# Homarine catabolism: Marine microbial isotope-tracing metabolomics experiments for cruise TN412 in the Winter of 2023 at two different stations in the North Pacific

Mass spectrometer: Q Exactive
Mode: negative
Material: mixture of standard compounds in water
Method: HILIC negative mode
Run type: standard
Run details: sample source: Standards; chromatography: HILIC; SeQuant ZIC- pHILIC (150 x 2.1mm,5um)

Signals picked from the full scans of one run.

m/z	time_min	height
188.057	21.57	1.5e5
110.024	21.57	1.4e5
205.073	21.57	1.4e5
165.078	21.57	1.3e5
104.024	21.57	1.3e5
174.067	21.57	1.3e5
191.057	21.57	1.3e5
158.035	21.57	1.2e5
151.062	21.57	1.2e5
147.030	21.57	1.2e5
112.039	21.57	1.2e5
135.067	21.57	1.1e5
191.093	21.57	1.1e5
184.062	21.57	1.1e5
117.020	21.57	1.1e5
119.060	21.57	1.1e5
176.046	21.57	1.1e5
126.030	21.57	1.0e5
204.089	21.57	1.0e5
210.078	21.57	9.6e4
158.046	21.57	9.5e4
199.062	21.57	9.1e4
164.082	21.57	9.1e4
200.094	21.57	9.0e4
149.035	21.57	8.9e4
159.030	21.57	8.6e4
174.078	21.57	8.6e4
169.051	21.57	8.5e4
176.057	21.57	8.4e4
123.030	21.57	8.0e4
165.041	21.57	7.8e4
168.041	21.57	7.7e4
177.041	21.57	7.7e4
93.045	21.57	7.6e4
203.057	21.57	7.5e4
137.054	21.57	7.0e4
139.062	21.57	6.7e4
176.082	21.57	6.2e4
96.019	21.57	6.2e4
271.901	21.57	6.2e4
207.088	21.57	6.0e4
192.077	21.57	5.8e4
232.084	21.57	5.8e4
189.041	21.57	5.6e4
96.032	21.57	5.5e4
219.088	21.57	5.4e4
194.057	21.57	5.0e4
152.082	21.57	4.9e4
98.024	21.58	4.6e5
97.040	21.58	4.4e5
125.035	21.58	3.9e5
99.019	21.58	3.5e5
111.019	21.58	3.4e5
69.008	21.58	3.3e5
113.035	21.58	2.7e5
96.008	21.58	2.2e5
84.019	21.58	2.2e5
173.046	21.58	2.1e5
94.004	21.58	1.8e5
76.003	21.58	1.7e5
84.008	21.58	1.4e5
135.030	21.58	1.3e5
79.029	21.58	1.3e5
160.062	21.58	1.2e5
72.992	21.58	1.1e5
141.030	21.58	9.5e4
94.040	21.58	9.5e4
116.034	21.58	8.5e4
97.003	21.58	7.9e4
158.072	21.58	7.8e4
164.057	21.58	7.6e4
61.005	21.58	7.3e4
218.068	21.58	6.7e4
217.073	21.58	6.2e4
167.057	21.58	6.1e4
168.077	21.58	6.0e4
119.048	21.58	5.5e4
181.073	21.58	5.4e4
241.085	21.58	5.4e4
127.014	21.58	5.1e4
112.003	21.58	5.1e4
156.041	21.58	4.9e4
100.039	21.60	1.6e5
73.016	21.60	1.2e5
129.030	21.60	9.4e4
155.045	21.60	6.5e4
128.034	21.60	6.1e4
96.969	21.61	5.9e4
61.027	21.65	7.4e4
109.941	21.68	1.4e5
61.017	21.69	2.8e5
137.940	21.71	2.2e5
184.938	21.74	7.8e4
264.911	21.74	6.4e4
116.024	21.78	3.4e5
76.987	21.78	2.0e5
191.057	21.78	1.3e5
97.003	21.78	9.2e4
107.037	21.78	9.0e4
136.014	21.78	6.9e4
169.051	21.78	5.8e4
250.922	21.78	4.9e4
123.030	21.78	4.9e4
121.029	21.85	1.1e5
188.954	21.92	5.1e4
327.875	21.94	5.1e4
98.035	21.95	2.2e5
108.056	21.95	1.6e5
229.084	21.95	7.1e4
190.062	22.00	7.1e4
215.094	22.00	6.3e4
96.044	22.00	5.5e4
69.008	22.03	3.3e5
140.046	22.03	2.7e5
135.030	22.03	1.8e5
84.027	22.03	1.5e5
73.016	22.03	1.5e5
160.062	22.03	1.3e5
61.017	22.03	1.2e5
97.003	22.03	1.2e5
123.030	22.03	1.1e5
181.073	22.03	8.4e4
203.057	22.03	8.2e4
176.065	22.03	7.2e4
264.413	22.03	6.2e4
117.091	22.03	6.2e4
115.050	22.03	5.7e4
237.089	22.03	4.9e4
161.046	22.05	2.9e5
104.024	22.05	1.5e5
232.084	22.05	7.5e4
96.019	22.05	6.6e4
230.105	22.05	6.6e4
144.991	22.05	5.2e4
162.041	22.05	5.1e4
196.062	22.06	6.8e4
164.057	22.08	5.7e4
211.074	22.08	5.1e4
189.041	22.08	4.9e4
111.019	22.09	4.2e5
97.040	22.09	4.1e5
99.019	22.09	3.8e5
177.078	22.09	3.3e5
133.040	22.09	3.1e5
96.008	22.09	3.1e5
187.062	22.09	3.1e5
186.078	22.09	3.0e5
144.056	22.09	2.7e5
94.004	22.09	2.3e5
172.062	22.09	2.3e5
84.019	22.09	2.2e5
139.050	22.09	2.0e5
216.089	22.09	1.7e5
79.029	22.09	1.6e5
173.083	22.09	1.6e5
179.057	22.09	1.6e5
191.057	22.09	1.5e5
76.003	22.09	1.5e5
72.992	22.09	1.5e5
151.062	22.09	1.5e5
205.073	22.09	1.4e5
184.062	22.09	1.3e5
165.078	22.09	1.3e5
228.089	22.09	1.2e5
135.067	22.09	1.2e5
161.083	22.09	1.1e5
159.031	22.09	1.1e5
180.077	22.09	1.0e5
119.035	22.09	1.0e5
155.045	22.09	9.9e4
162.078	22.09	9.6e4
149.035	22.09	9.6e4
162.030	22.09	9.0e4
177.041	22.09	8.8e4
172.051	22.09	8.8e4
165.041	22.09	8.5e4
69.016	22.09	8.5e4
85.040	22.09	8.4e4
217.073	22.09	8.3e4
164.065	22.09	8.1e4
182.056	22.09	7.6e4
192.077	22.09	7.5e4
255.100	22.09	7.5e4
93.028	22.09	7.4e4
220.084	22.09	7.0e4
125.071	22.09	6.5e4
146.046	22.09	6.4e4
226.073	22.09	6.2e4
241.084	22.09	5.8e4
80.024	22.09	5.7e4
149.082	22.09	5.7e4
112.003	22.09	5.7e4
194.057	22.09	5.7e4
99.055	22.09	5.5e4
102.019	22.09	5.3e4
246.100	22.09	5.1e4
83.032	22.09	5.0e4
119.048	22.09	4.9e4
207.088	22.11	6.5e4
109.003	22.11	6.2e4
92.013	22.11	5.9e4
219.088	22.12	5.6e4
112.051	22.12	5.3e4
96.032	22.14	5.9e4
129.055	22.14	4.8e4
120.019	22.15	2.0e5
198.078	22.15	2.0e5
174.067	22.15	1.6e5
117.020	22.15	1.5e5
119.060	22.15	1.5e5
142.040	22.15	1.4e5
156.056	22.15	1.2e5
176.082	22.15	8.3e4
148.062	22.15	7.6e4
118.004	22.15	7.5e4
185.046	22.15	7.4e4
230.068	22.15	6.4e4
139.062	22.15	6.3e4
151.070	22.15	5.9e4
122.054	22.15	5.6e4
123.067	22.15	5.6e4
119.043	22.15	5.5e4
172.070	22.15	4.9e4
127.014	22.15	4.8e4
76.987	22.17	5.0e5
263.912	22.17	7.9e4
94.979	22.19	4.9e5
61.017	22.19	3.2e5
107.037	22.19	1.2e5
244.084	22.19	7.5e4
124.039	22.19	6.6e4
122.024	22.19	5.6e4
188.094	22.19	5.4e4
234.100	22.19	5.2e4
121.029	22.22	1.2e5
214.081	22.23	1.1e5
61.027	22.23	6.5e4
76.990	22.29	4.6e5
166.952	22.29	6.0e4
261.913	22.29	5.4e4
264.413	22.32	5.1e4
242.105	22.36	5.5e4
61.004	22.39	9.2e4
250.922	22.40	5.7e4
208.950	22.42	1.0e5
107.024	22.45	3.2e5
184.938	22.46	6.3e4
199.062	22.48	1.2e5
169.051	22.48	9.5e4
84.990	22.48	8.4e4
149.082	22.48	5.4e4
237.089	22.48	4.9e4
171.067	22.49	4.4e5
69.008	22.49	4.1e5
111.019	22.49	3.8e5
119.024	22.49	3.5e5
89.013	22.49	2.7e5
173.046	22.49	2.7e5
96.056	22.49	2.2e5
134.071	22.49	2.2e5
108.056	22.49	2.0e5
216.089	22.49	1.8e5
151.062	22.49	1.7e5
117.019	22.49	1.6e5
79.029	22.49	1.6e5
201.078	22.49	1.6e5
137.046	22.49	1.5e5
158.047	22.49	1.5e5
165.078	22.49	1.4e5
161.083	22.49	1.3e5
115.029	22.49	1.1e5
204.089	22.49	1.1e5
95.060	22.49	9.6e4
119.035	22.49	9.3e4
200.094	22.49	8.7e4
141.066	22.49	8.2e4
168.077	22.49	7.5e4
123.067	22.49	7.4e4
139.062	22.49	7.1e4
153.066	22.49	7.0e4
118.004	22.49	7.0e4
156.041	22.49	6.8e4
61.036	22.49	6.4e4
187.930	22.49	6.0e4
128.034	22.49	5.8e4
206.068	22.49	5.6e4
239.105	22.49	5.5e4
146.072	22.51	2.3e5
143.107	22.51	1.5e5
229.084	22.51	8.7e4
148.062	22.51	7.7e4
209.068	22.51	6.9e4
61.017	22.54	2.9e5
215.094	22.54	4.9e4
94.979	22.56	5.2e5
61.017	22.56	2.0e5
61.004	22.56	9.4e4
141.001	22.56	9.3e4
117.045	22.59	1.0e5
144.056	22.60	3.0e5
143.035	22.60	1.4e5
183.067	22.60	9.9e4
226.073	22.60	7.6e4
242.105	22.60	6.8e4
174.042	22.60	5.6e4
271.901	22.60	5.3e4
174.030	22.60	5.2e4
180.077	22.63	1.1e5
210.078	22.63	1.1e5
225.089	22.63	9.5e4
139.014	22.63	5.9e4
172.070	22.63	5.4e4
166.952	22.65	5.5e4
144.991	22.66	5.0e4
61.115	22.68	1.5e5
61.001	22.69	4.1e5
191.057	22.69	1.5e5
93.045	22.69	1.0e5
200.057	22.69	9.8e4
230.105	22.69	9.1e4
135.038	22.69	7.7e4
192.077	22.69	6.8e4
112.998	22.69	6.6e4
77.013	22.69	5.4e4
80.024	22.69	5.1e4
119.048	22.69	5.1e4
157.051	22.71	4.8e5
99.019	22.71	4.5e5
111.055	22.71	4.3e5
147.067	22.71	4.0e5
116.024	22.71	3.5e5
160.062	22.71	1.8e5
173.083	22.71	1.7e5
108.039	22.71	1.4e5
156.056	22.71	1.3e5
228.089	22.71	1.2e5
133.059	22.71	1.2e5
191.093	22.71	1.2e5
176.057	22.71	1.1e5
107.037	22.71	1.1e5
94.040	22.71	1.0e5
174.078	22.71	1.0e5
155.036	22.71	8.7e4
96.019	22.71	8.3e4
124.014	22.71	8.3e4
125.071	22.71	7.6e4
96.044	22.71	7.4e4
110.037	22.71	6.5e4
174.042	22.71	6.2e4
106.016	22.71	5.8e4
152.082	22.71	5.8e4
170.047	22.71	5.8e4
122.043	22.71	5.5e4
137.071	22.71	5.2e4
194.988	22.73	6.3e4
76.003	22.74	1.9e5
100.003	22.74	1.5e5
176.082	22.74	9.0e4
99.027	22.74	6.2e4
221.068	22.74	5.7e4
146.046	22.74	5.6e4
143.045	22.74	5.5e4
133.040	22.76	3.5e5
177.078	22.76	3.2e5
202.073	22.76	2.6e5
172.062	22.76	2.4e5
174.067	22.76	1.8e5
119.060	22.76	1.7e5
198.078	22.76	1.7e5
117.019	22.76	1.5e5
147.030	22.76	1.5e5
203.093	22.76	1.3e5
158.035	22.76	1.2e5
184.062	22.76	1.2e5
196.063	22.76	1.0e5
185.083	22.76	1.0e5
158.072	22.76	9.4e4
232.084	22.76	8.7e4
211.073	22.76	7.1e4
119.043	22.76	7.0e4
178.073	22.76	6.6e4
234.099	22.76	6.2e4
122.054	22.76	6.0e4
188.046	22.76	5.5e4
269.116	22.76	5.5e4
125.054	22.76	4.9e4
99.019	22.77	5.1e5
149.046	22.77	4.7e5
162.067	22.77	4.2e5
189.078	22.77	3.8e5
152.046	22.77	3.6e5
187.062	22.77	3.1e5
84.019	22.77	2.9e5
186.078	22.77	2.7e5
135.055	22.77	2.5e5
178.062	22.77	2.2e5
190.073	22.77	2.0e5
104.024	22.77	1.9e5
205.073	22.77	1.8e5
92.032	22.77	1.5e5
